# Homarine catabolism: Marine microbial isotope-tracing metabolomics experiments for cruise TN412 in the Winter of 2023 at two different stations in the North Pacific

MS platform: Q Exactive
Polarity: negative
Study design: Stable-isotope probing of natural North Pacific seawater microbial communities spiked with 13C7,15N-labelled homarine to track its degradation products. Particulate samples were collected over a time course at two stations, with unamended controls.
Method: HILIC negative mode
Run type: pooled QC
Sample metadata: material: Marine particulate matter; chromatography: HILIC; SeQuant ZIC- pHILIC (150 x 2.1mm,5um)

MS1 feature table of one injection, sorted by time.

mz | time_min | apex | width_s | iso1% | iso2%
108.056 | 23.41 | 1.2e5 | 21 | - | -
137.046 | 23.41 | 1.2e5 | 15 | - | -
107.037 | 23.41 | 5.5e4 | 11 | - | -
167.065 | 23.41 | 4.2e4 | 5 | - | -
90.009 | 23.42 | 4.4e5 | 42 | - | -
61.017 | 23.42 | 3.3e5 | 8 | - | -
204.089 | 23.42 | 6.8e4 | 50 | - | -
160.062 | 23.48 | 9.3e4 | 40 | - | -
229.084 | 23.48 | 4.2e4 | 16 | - | -
229.073 | 23.48 | 4.1e4 | 12 | - | -
123.055 | 23.50 | 3.4e5 | 150 | - | -
100.039 | 23.50 | 1.6e5 | 15 | - | -
137.046 | 23.50 | 1.5e5 | 13 | - | -
82.048 | 23.50 | 4.6e4 | 12 | - | -
246.100 | 23.50 | 4.5e4 | 4 | - | -
174.078 | 23.51 | 6.3e4 | 39 | - | -
89.013 | 23.53 | 2.0e5 | 38 | - | -
93.019 | 23.53 | 5.6e4 | 27 | - | -
123.030 | 23.56 | 1.1e5 | 19 | - | -
96.008 | 23.58 | 4.2e5 | 20 | - | -
75.993 | 23.58 | 2.3e5 | 161 | - | -
228.932 | 23.58 | 9.0e4 | 11 | - | -
95.060 | 23.58 | 7.1e4 | 42 | - | -
134.981 | 23.58 | 6.2e4 | 45 | - | -
61.017 | 23.59 | 1.8e5 | 30 | - | -
164.065 | 23.59 | 5.3e4 | 41 | - | -
63.961 | 23.61 | 4.6e4 | 12 | - | -
137.071 | 23.61 | 4.3e4 | 22 | - | -
149.082 | 23.61 | 4.2e4 | 8 | - | -
241.084 | 23.61 | 4.1e4 | 15 | - | -
113.035 | 23.62 | 4.6e5 | 21 | - | -
192.052 | 23.62 | 5.4e4 | 15 | - | -
226.073 | 23.62 | 5.0e4 | 25 | - | -
166.957 | 23.62 | 4.6e4 | 12 | - | -
226.880 | 23.62 | 4.6e4 | 21 | - | -
152.082 | 23.62 | 4.5e4 | 14 | - | -
163.025 | 23.62 | 4.4e4 | 8 | - | -
201.041 | 23.62 | 4.1e4 | 13 | - | -
158.046 | 23.67 | 8.6e4 | 29 | - | -
118.004 | 23.67 | 7.5e4 | 24 | - | -
244.084 | 23.67 | 6.5e4 | 53 | - | -
178.073 | 23.67 | 6.4e4 | 25 | - | -
100.998 | 23.67 | 4.7e4 | 30 | - | -
196.072 | 23.69 | 1.0e5 | 18 | - | -
200.057 | 23.69 | 8.8e4 | 67 | - | -
64.005 | 23.69 | 6.2e4 | 18 | - | -
145.040 | 23.69 | 5.3e4 | 38 | - | -
151.025 | 23.69 | 4.7e4 | 25 | - | -
170.046 | 23.69 | 4.2e4 | 10 | - | -
107.043 | 23.70 | 3.1e5 | 45 | - | -
213.074 | 23.70 | 1.5e5 | 7 | - | -
199.062 | 23.70 | 9.5e4 | 32 | - | -
149.054 | 23.70 | 9.2e4 | 25 | - | -
64.018 | 23.70 | 5.1e4 | 25 | - | -
82.016 | 23.70 | 4.8e4 | 18 | - | -
94.004 | 23.72 | 2.5e5 | 40 | - | -
117.020 | 23.72 | 1.6e5 | 20 | - | -
122.071 | 23.72 | 6.4e4 | 43 | - | -
80.000 | 23.72 | 6.1e4 | 20 | - | -
139.062 | 23.72 | 6.0e4 | 26 | - | -
246.100 | 23.72 | 5.6e4 | 45 | - | -
123.055 | 23.73 | 3.7e5 | 13 | - | -
116.024 | 23.73 | 2.6e5 | 40 | - | -
189.078 | 23.73 | 2.6e5 | 88 | - | -
100.039 | 23.73 | 2.1e5 | 21 | - | -
115.050 | 23.73 | 1.3e5 | 48 | - | -
172.051 | 23.73 | 1.1e5 | 28 | - | -
174.041 | 23.73 | 5.8e4 | 72 | - | -
153.041 | 23.73 | 5.8e4 | 17 | - | -
197.068 | 23.73 | 5.4e4 | 5 | - | -
215.057 | 23.73 | 4.8e4 | 9 | - | -
153.049 | 23.73 | 4.7e4 | 11 | - | -
200.094 | 23.73 | 4.1e4 | 11 | - | -
149.046 | 23.75 | 3.6e5 | 40 | - | -
147.056 | 23.75 | 8.1e4 | 34 | - | -
183.067 | 23.75 | 5.2e4 | 12 | - | -
228.089 | 23.76 | 8.9e4 | 46 | - | -
169.051 | 23.76 | 5.8e4 | 25 | - | -
314.882 | 23.78 | 4.9e4 | 24 | - | -
157.061 | 23.80 | 4.3e4 | 6 | - | -
244.904 | 23.81 | 6.7e4 | 26 | - | -
215.010 | 23.81 | 4.4e4 | 11 | - | -
146.054 | 23.83 | 6.8e4 | 10 | - | -
151.025 | 23.83 | 5.1e4 | 12 | - | -
202.062 | 23.83 | 4.9e4 | 11 | - | -
90.018 | 23.83 | 4.7e4 | 19 | - | -
229.084 | 23.83 | 4.7e4 | 22 | - | -
117.020 | 23.84 | 1.4e5 | 9 | - | -
87.019 | 23.84 | 1.3e5 | 31 | - | -
143.035 | 23.84 | 7.2e4 | 37 | - | -
93.019 | 23.84 | 4.8e4 | 20 | - | -
233.068 | 23.84 | 4.6e4 | 8 | - | -
142.025 | 23.84 | 4.3e4 | 19 | - | -
100.985 | 23.86 | 2.2e5 | 47 | - | -
147.019 | 23.86 | 4.6e4 | 8 | - | -
61.001 | 23.87 | 4.0e5 | 34 | - | -
61.036 | 23.87 | 7.6e4 | 9 | - | -
265.910 | 23.89 | 6.6e4 | 23 | - | -
70.029 | 23.89 | 4.5e4 | 8 | - | -
68.024 | 23.89 | 4.4e4 | 15 | - | -
112.003 | 23.90 | 1.4e5 | 35 | - | -
220.084 | 23.90 | 7.4e4 | 47 | - | -
120.971 | 23.90 | 4.6e4 | 7 | - | -
85.003 | 23.92 | 2.9e5 | 23 | - | -
230.105 | 23.92 | 4.6e4 | 10 | - | -
82.016 | 23.94 | 4.8e4 | 25 | - | -
338.896 | 23.94 | 4.3e4 | 8 | - | -
98.035 | 23.97 | 3.7e5 | 91 | - | -
111.055 | 23.97 | 3.4e5 | 54 | - | -
217.073 | 23.97 | 1.0e5 | 78 | - | -
80.013 | 23.97 | 6.2e4 | 36 | - | -
211.083 | 23.97 | 6.0e4 | 11 | - | -
112.027 | 23.97 | 4.7e4 | 18 | - | -
152.082 | 23.97 | 4.3e4 | 8 | - | -
98.043 | 23.98 | 4.8e4 | 5 | - | -
256.911 | 24.00 | 8.0e4 | 15 | - | -
286.889 | 24.01 | 7.0e4 | 15 | - | -
119.048 | 24.01 | 5.2e4 | 19 | - | -
178.025 | 24.01 | 5.1e4 | 17 | - | -
211.917 | 24.01 | 4.3e4 | 19 | - | -
117.020 | 24.05 | 1.1e5 | 7 | - | -
208.072 | 24.05 | 6.5e4 | 40 | - | -
153.049 | 24.05 | 4.5e4 | 10 | - | -
138.913 | 24.05 | 4.2e4 | 6 | - | -
76.990 | 24.06 | 2.6e5 | 119 | - | -
139.062 | 24.06 | 4.9e4 | 23 | - | -
94.992 | 24.08 | 3.3e5 | 112 | - | -
94.004 | 24.08 | 2.4e5 | 12 | - | -
109.003 | 24.08 | 1.1e5 | 31 | - | -
176.082 | 24.08 | 6.6e4 | 45 | - | -
93.020 | 24.08 | 6.2e4 | 10 | - | -
149.962 | 24.08 | 6.0e4 | 6 | - | -
109.023 | 24.08 | 5.3e4 | 37 | - | -
78.958 | 24.08 | 4.7e4 | 27 | - | -
165.049 | 24.08 | 4.6e4 | 12 | - | -
94.029 | 24.09 | 4.2e5 | 53 | - | -
108.044 | 24.09 | 9.6e4 | 47 | - | -
112.022 | 24.09 | 6.5e4 | 59 | - | -
100.998 | 24.09 | 4.4e4 | 5 | - | -
100.022 | 24.09 | 4.4e4 | 8 | - | -
85.003 | 24.11 | 3.9e5 | 19 | - | -
117.020 | 24.11 | 1.1e5 | 4 | - | -
142.061 | 24.11 | 8.0e4 | 34 | - | -
64.018 | 24.11 | 7.5e4 | 33 | - | -
161.035 | 24.11 | 6.2e4 | 45 | - | -
235.084 | 24.11 | 5.9e4 | 49 | - | -
157.025 | 24.11 | 5.5e4 | 14 | - | -
176.065 | 24.11 | 5.4e4 | 46 | - | -
184.072 | 24.12 | 6.2e4 | 54 | - | -
68.024 | 24.12 | 5.8e4 | 14 | - | -
165.066 | 24.12 | 4.6e4 | 46 | - | -
157.011 | 24.12 | 4.5e4 | 12 | - | -
107.011 | 24.12 | 4.5e4 | 6 | - | -
109.941 | 24.12 | 4.4e4 | 6 | - | -
174.030 | 24.14 | 6.5e4 | 53 | - | -
231.089 | 24.14 | 5.5e4 | 14 | - | -
197.068 | 24.14 | 5.3e4 | 43 | - | -
147.019 | 24.14 | 5.3e4 | 29 | - | -
97.011 | 24.14 | 5.1e4 | 25 | - | -
114.038 | 24.15 | 4.8e4 | 9 | - | -
117.019 | 24.17 | 1.1e5 | 6 | - | -
141.001 | 24.17 | 8.7e4 | 36 | - | -
206.057 | 24.17 | 6.3e4 | 36 | - | -
215.057 | 24.17 | 5.8e4 | 37 | - | -
126.066 | 24.17 | 5.5e4 | 61 | - | -
162.078 | 24.17 | 4.7e4 | 13 | - | -
122.071 | 24.17 | 4.5e4 | 18 | - | -
93.033 | 24.18 | 2.9e5 | 133 | - | -
158.007 | 24.18 | 2.2e5 | 107 | - | -
210.059 | 24.18 | 1.2e5 | 44 | - | -
175.026 | 24.18 | 4.4e4 | 7 | - | -
168.077 | 24.20 | 8.3e4 | 14 | - | -
169.051 | 24.20 | 5.9e4 | 18 | - | -
84.021 | 24.20 | 5.6e4 | 19 | - | -
211.912 | 24.20 | 5.2e4 | 7 | - | -
181.061 | 24.20 | 4.6e4 | 17 | - | -
131.045 | 24.20 | 4.6e4 | 6 | - | -
201.041 | 24.20 | 4.6e4 | 6 | - | -
141.049 | 24.20 | 4.2e4 | 15 | - | -
64.005 | 24.23 | 5.4e4 | 14 | - | -
120.027 | 24.23 | 5.3e4 | 57 | - | -
73.040 | 24.23 | 4.7e4 | 11 | - | -
94.963 | 24.24 | 7.4e4 | 91 | - | -
70.029 | 24.24 | 6.3e4 | 20 | - | -
297.886 | 24.24 | 6.0e4 | 11 | - | -
152.082 | 24.24 | 5.2e4 | 9 | - | -
94.012 | 24.24 | 5.0e4 | 14 | - | -
192.052 | 24.24 | 4.2e4 | 18 | - | -
167.065 | 24.24 | 4.1e4 | 24 | - | -
244.904 | 24.26 | 4.3e4 | 6 | - | -
63.961 | 24.29 | 9.5e4 | 18 | - | -
112.984 | 24.29 | 7.2e4 | 32 | - | -
183.041 | 24.29 | 5.4e4 | 14 | - | -
107.060 | 24.29 | 5.4e4 | 12 | - | -
288.887 | 24.29 | 5.3e4 | 19 | - | -
61.004 | 24.29 | 4.7e4 | 6 | - | -
114.019 | 24.31 | 4.7e5 | 46 | - | -
150.066 | 24.31 | 4.5e5 | 106 | - | -
110.024 | 24.31 | 3.2e5 | 51 | - | -
112.003 | 24.31 | 2.0e5 | 6 | - | -
226.054 | 24.31 | 1.7e5 | 36 | - | -
117.020 | 24.31 | 1.4e5 | 9 | - | -
90.018 | 24.31 | 8.2e4 | 17 | - | -
142.025 | 24.31 | 6.5e4 | 27 | - | -
103.029 | 24.31 | 5.8e4 | 59 | - | -
198.078 | 24.31 | 4.6e4 | 7 | - | -
181.036 | 24.31 | 4.2e4 | 11 | - | -
111.055 | 24.32 | 3.9e5 | 15 | - | -
84.019 | 24.32 | 3.5e5 | 45 | - | -
100.003 | 24.32 | 3.2e5 | 46 | - | -
101.035 | 24.32 | 2.6e5 | 63 | - | -
143.045 | 24.32 | 1.7e5 | 55 | - | -
213.074 | 24.32 | 1.3e5 | 10 | - | -
103.003 | 24.32 | 7.5e4 | 38 | - | -
148.014 | 24.32 | 6.1e4 | 69 | - | -
151.025 | 24.32 | 5.3e4 | 17 | - | -
146.054 | 24.32 | 5.2e4 | 21 | - | -
112.027 | 24.32 | 5.1e4 | 12 | - | -
115.003 | 24.32 | 4.3e4 | 9 | - | -
98.043 | 24.32 | 4.1e4 | 23 | - | -
78.918 | 24.34 | 9.3e4 | 32 | - | -
93.028 | 24.34 | 7.5e4 | 40 | - | -
97.003 | 24.35 | 2.8e5 | 69 | - | -
151.062 | 24.35 | 1.5e5 | 72 | - | -
139.014 | 24.35 | 1.3e5 | 53 | - | -
247.912 | 24.35 | 7.1e4 | 18 | - | -
153.041 | 24.35 | 6.9e4 | 43 | - | -
300.894 | 24.35 | 6.6e4 | 10 | - | -
178.073 | 24.35 | 6.5e4 | 19 | - | -
61.004 | 24.35 | 5.7e4 | 11 | - | -
353.877 | 24.35 | 5.6e4 | 9 | - | -
233.068 | 24.35 | 5.5e4 | 33 | - | -
216.052 | 24.35 | 5.0e4 | 5 | - | -
128.009 | 24.35 | 4.7e4 | 19 | - | -
183.052 | 24.37 | 4.3e4 | 24 | - | -
83.032 | 24.38 | 8.2e4 | 60 | - | -
100.022 | 24.38 | 4.8e4 | 15 | - | -
130.014 | 24.40 | 7.3e4 | 26 | - | -
204.053 | 24.40 | 5.5e4 | 10 | - | -
164.065 | 24.40 | 5.5e4 | 34 | - | -
406.859 | 24.40 | 4.7e4 | 7 | - | -
94.029 | 24.41 | 3.9e5 | 8 | - | -
127.050 | 24.41 | 3.7e5 | 54 | - | -
84.008 | 24.41 | 3.1e5 | 54 | - | -
214.081 | 24.41 | 1.2e5 | 27 | - | -
115.039 | 24.41 | 1.2e5 | 71 | - | -
140.034 | 24.41 | 7.6e4 | 16 | - | -
108.008 | 24.41 | 5.7e4 | 14 | - | -
203.093 | 24.41 | 5.0e4 | 18 | - | -
131.045 | 24.41 | 5.0e4 | 12 | - | -
439.845 | 24.43 | 6.4e4 | 4 | - | -
124.003 | 24.43 | 6.1e4 | 48 | - | -
142.050 | 24.43 | 4.4e4 | 11 | - | -
122.043 | 24.44 | 5.9e4 | 66 | - | -
171.138 | 24.44 | 5.7e4 | 19 | - | -
590.804 | 24.44 | 5.6e4 | 5 | - | -
125.071 | 24.44 | 5.3e4 | 54 | - | -
68.024 | 24.44 | 4.6e4 | 6 | - | -
176.065 | 24.44 | 4.2e4 | 11 | - | -
153.066 | 24.46 | 7.5e4 | 67 | - | -
114.030 | 24.46 | 5.7e4 | 50 | - | -
137.071 | 24.46 | 5.0e4 | 11 | - | -
195.052 | 24.48 | 1.2e5 | 9 | - | -
141.066 | 24.48 | 1.0e5 | 23 | - | -
244.084 | 24.48 | 6.9e4 | 11 | - | -
220.084 | 24.48 | 6.2e4 | 16 | - | -
184.062 | 24.48 | 5.9e4 | 12 | - | -
246.100 | 24.48 | 5.1e4 | 7 | - | -
157.025 | 24.48 | 4.4e4 | 7 | - | -
123.019 | 24.49 | 4.8e5 | 9 | - | -
115.050 | 24.49 | 1.3e5 | 24 | - | -
138.038 | 24.49 | 6.3e4 | 59 | - | -
120.027 | 24.49 | 5.2e4 | 7 | - | -
80.024 | 24.49 | 5.1e4 | 79 | - | -
111.038 | 24.49 | 4.3e4 | 12 | - | -
80.964 | 24.51 | 4.4e5 | 27 | - | -
79.029 | 24.51 | 2.5e5 | 91 | - | -
124.039 | 24.51 | 1.1e5 | 30 | - | -
138.019 | 24.51 | 1.1e5 | 41 | - | -
68.997 | 24.51 | 5.6e4 | 8 | - | -
90.990 | 24.51 | 5.3e4 | 8 | - | -
139.062 | 24.51 | 5.2e4 | 17 | - | -
119.043 | 24.51 | 4.8e4 | 6 | - | -
112.051 | 24.52 | 1.2e5 | 65 | - | -
189.041 | 24.52 | 1.0e5 | 38 | - | -
80.013 | 24.52 | 9.3e4 | 15 | - | -
165.049 | 24.52 | 6.4e4 | 6 | - | -
125.054 | 24.52 | 5.2e4 | 15 | - | -
126.019 | 24.54 | 2.1e5 | 51 | - | -
184.007 | 24.54 | 1.3e5 | 35 | - | -
142.962 | 24.54 | 7.9e4 | 14 | - | -
198.052 | 24.54 | 7.4e4 | 34 | - | -
77.013 | 24.54 | 5.9e4 | 24 | - | -
127.014 | 24.55 | 1.9e5 | 52 | - | -
124.014 | 24.55 | 1.7e5 | 47 | - | -
129.091 | 24.55 | 1.1e5 | 66 | - | -
106.016 | 24.55 | 7.9e4 | 48 | - | -
185.046 | 24.55 | 7.1e4 | 42 | - | -
222.915 | 24.57 | 4.6e5 | 19 | - | -
352.894 | 24.57 | 3.0e5 | 17 | - | -
196.935 | 24.57 | 1.5e5 | 15 | - | -
226.879 | 24.57 | 7.0e4 | 6 | - | -
262.908 | 24.58 | 3.4e5 | 20 | - | -
129.030 | 24.58 | 2.4e5 | 70 | - | -
119.035 | 24.58 | 8.0e4 | 36 | - | -
94.029 | 24.60 | 4.7e5 | 19 | - | -
72.008 | 24.60 | 4.4e5 | 70 | - | -
67.029 | 24.60 | 4.3e5 | 68 | - | -
141.030 | 24.60 | 3.7e5 | 25 | - | -
94.004 | 24.60 | 3.6e5 | 31 | - | -
100.003 | 24.60 | 3.5e5 | 16 | - | -
76.003 | 24.60 | 3.3e5 | 81 | - | -
87.008 | 24.60 | 2.7e5 | 68 | - | -
61.017 | 24.60 | 2.7e5 | 5 | - | -
155.045 | 24.60 | 2.6e5 | 66 | - | -
153.030 | 24.60 | 2.6e5 | 70 | - | -
128.034 | 24.60 | 1.7e5 | 70 | - | -
202.073 | 24.60 | 1.5e5 | 86 | - | -
500.816 | 24.60 | 1.2e5 | 5 | - | -
180.077 | 24.60 | 1.0e5 | 51 | - | -
168.961 | 24.60 | 8.8e4 | 6 | - | -
117.029 | 24.60 | 6.3e4 | 21 | - | -
187.062 | 24.61 | 3.0e5 | 84 | - | -
132.019 | 24.61 | 2.1e5 | 24 | - | -
194.057 | 24.61 | 2.1e5 | 18 | - | -
96.056 | 24.61 | 2.0e5 | 23 | - | -
165.041 | 24.61 | 1.8e5 | 71 | - | -
117.020 | 24.61 | 1.6e5 | 19 | - | -
96.019 | 24.61 | 1.4e5 | 42 | - | -
174.067 | 24.61 | 1.4e5 | 30 | - | -
410.867 | 24.61 | 1.3e5 | 6 | - | -
135.038 | 24.61 | 1.2e5 | 13 | - | -
142.040 | 24.61 | 1.2e5 | 8 | - | -
167.057 | 24.61 | 1.2e5 | 63 | - | -
188.057 | 24.61 | 1.1e5 | 79 | - | -
88.039 | 24.61 | 1.0e5 | 7 | - | -
232.084 | 24.61 | 9.5e4 | 21 | - | -
135.067 | 24.61 | 9.3e4 | 35 | - | -
169.061 | 24.61 | 8.6e4 | 34 | - | -
312.902 | 24.63 | 2.7e5 | 12 | - | -
112.039 | 24.64 | 2.7e5 | 83 | - | -
286.923 | 24.64 | 2.2e5 | 17 | - | -
112.003 | 24.64 | 2.1e5 | 36 | - | -
258.909 | 24.64 | 1.6e5 | 10 | - | -
524.830 | 24.64 | 9.1e4 | 8 | - | -
104.024 | 24.66 | 2.6e5 | 33 | - | -
69.016 | 24.66 | 2.6e5 | 9 | - | -
173.046 | 24.66 | 2.5e5 | 95 | - | -
576.803 | 24.66 | 1.9e5 | 7 | - | -
159.030 | 24.66 | 1.8e5 | 14 | - | -
108.056 | 24.66 | 1.8e5 | 40 | - | -
165.030 | 24.66 | 1.4e5 | 16 | - | -
99.055 | 24.66 | 1.1e5 | 22 | - | -
284.407 | 24.66 | 9.9e4 | 4 | - | -
83.000 | 24.66 | 8.8e4 | 16 | - | -
344.878 | 24.67 | 4.3e5 | 16 | - | -
328.879 | 24.67 | 3.9e5 | 17 | - | -
442.852 | 24.67 | 3.0e5 | 10 | - | -
92.049 | 24.67 | 1.9e5 | 57 | - | -
548.817 | 24.69 | 3.9e5 | 6 | - | -
418.866 | 24.69 | 3.0e5 | 19 | - | -
390.372 | 24.69 | 2.1e5 | 8 | - | -
101.023 | 24.69 | 2.0e5 | 17 | - | -
85.028 | 24.69 | 1.3e5 | 36 | - | -
61.001 | 24.71 | 4.1e5 | 7 | - | -
100.039 | 24.71 | 3.2e5 | 65 | - | -
151.050 | 24.71 | 2.6e5 | 88 | - | -
146.071 | 24.71 | 1.8e5 | 8 | - | -
123.030 | 24.71 | 1.4e5 | 17 | - | -
470.838 | 24.72 | 2.6e5 | 18 | - | -
73.028 | 24.72 | 1.7e5 | 25 | - | -
199.955 | 24.72 | 1.2e5 | 6 | - | -
180.077 | 24.74 | 1.6e5 | 5 | - | -
102.055 | 24.74 | 1.1e5 | 17 | - | -
394.851 | 24.75 | 2.8e5 | 17 | - | -
92.032 | 24.75 | 2.3e5 | 11 | - | -
243.919 | 24.75 | 1.6e5 | 11 | - | -
207.953 | 24.75 | 1.5e5 | 9 | - | -
410.368 | 24.75 | 1.5e5 | 13 | - | -
343.897 | 24.75 | 1.4e5 | 11 | - | -
417.856 | 24.77 | 4.5e5 | 16 | - | -
250.921 | 24.77 | 2.9e5 | 8 | - | -
378.874 | 24.77 | 1.7e5 | 13 | - | -
115.039 | 24.77 | 1.5e5 | 5 | - | -
503.824 | 24.78 | 3.1e5 | 11 | - | -
177.041 | 24.78 | 2.3e5 | 19 | - | -
811.764 | 24.78 | 1.6e5 | 8 | - | -
232.084 | 24.78 | 1.6e5 | 8 | - | -
61.017 | 24.80 | 3.8e5 | 8 | - | -
143.107 | 24.80 | 2.1e5 | 46 | - | -
434.844 | 24.80 | 1.9e5 | 17 | - | -
462.850 | 24.81 | 3.8e5 | 24 | - | -
133.040 | 24.81 | 3.6e5 | 102 | - | -
676.111 | 24.81 | 2.1e5 | 13 | - | -
860.381 | 24.81 | 2.1e5 | 5 | - | -
144.056 | 24.81 | 1.9e5 | 19 | - | -
157.123 | 24.81 | 1.9e5 | 17 | - | -
102.989 | 24.83 | 2.1e5 | 16 | - | -
115.075 | 24.84 | 3.1e5 | 254 | - | -
87.044 | 24.84 | 2.6e5 | 7 | - | -
